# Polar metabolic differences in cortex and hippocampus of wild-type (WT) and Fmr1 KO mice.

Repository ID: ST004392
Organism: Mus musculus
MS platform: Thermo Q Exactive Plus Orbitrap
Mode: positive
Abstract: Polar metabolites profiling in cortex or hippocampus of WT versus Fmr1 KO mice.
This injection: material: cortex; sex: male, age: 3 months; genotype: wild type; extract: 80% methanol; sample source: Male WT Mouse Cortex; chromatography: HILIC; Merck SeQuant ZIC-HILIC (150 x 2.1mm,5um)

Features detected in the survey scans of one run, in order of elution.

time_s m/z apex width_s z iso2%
125 172.133 1.9e5 17 - -
125 165.091 1.9e5 25 - -
125 149.096 1.9e5 29 - -
125 576.571 1.9e5 6 - -
125 209.117 1.8e5 17 - -
125 179.034 1.8e5 6 - -
125 111.044 1.8e5 36 - -
125 179.049 1.7e5 9 - -
125 990.340 1.7e5 13 - -
125 201.112 1.7e5 10 - -
125 204.123 1.7e5 9 - -
125 500.206 1.6e5 6 - -
125 334.113 1.6e5 17 - -
125 153.091 1.6e5 29 - -
125 196.060 1.6e5 7 - -
125 95.050 1.6e5 23 - -
125 192.159 1.5e5 10 - -
125 890.655 1.5e5 10 1 -
125 151.075 1.5e5 39 - -
125 490.286 1.4e5 6 - -
125 263.142 1.4e5 6 - -
125 214.071 1.4e5 7 - -
125 381.188 1.4e5 9 - -
125 207.102 1.3e5 7 - -
125 93.070 1.3e5 27 - -
125 265.154 1.3e5 9 - -
125 128.107 1.3e5 65 - -
125 225.112 1.3e5 14 - -
125 812.367 1.3e5 7 - -
125 167.034 1.3e5 6 - -
125 373.244 1.2e5 7 - -
125 745.250 1.2e5 6 - -
125 248.113 1.2e5 7 - -
125 181.086 1.2e5 27 - -
125 126.055 1.1e5 43 - -
125 260.149 1.1e5 17 - -
125 147.080 1.1e5 58 - -
125 177.112 1.1e5 9 - -
125 232.081 1.1e5 6 - -
125 231.123 1.0e5 20 - -
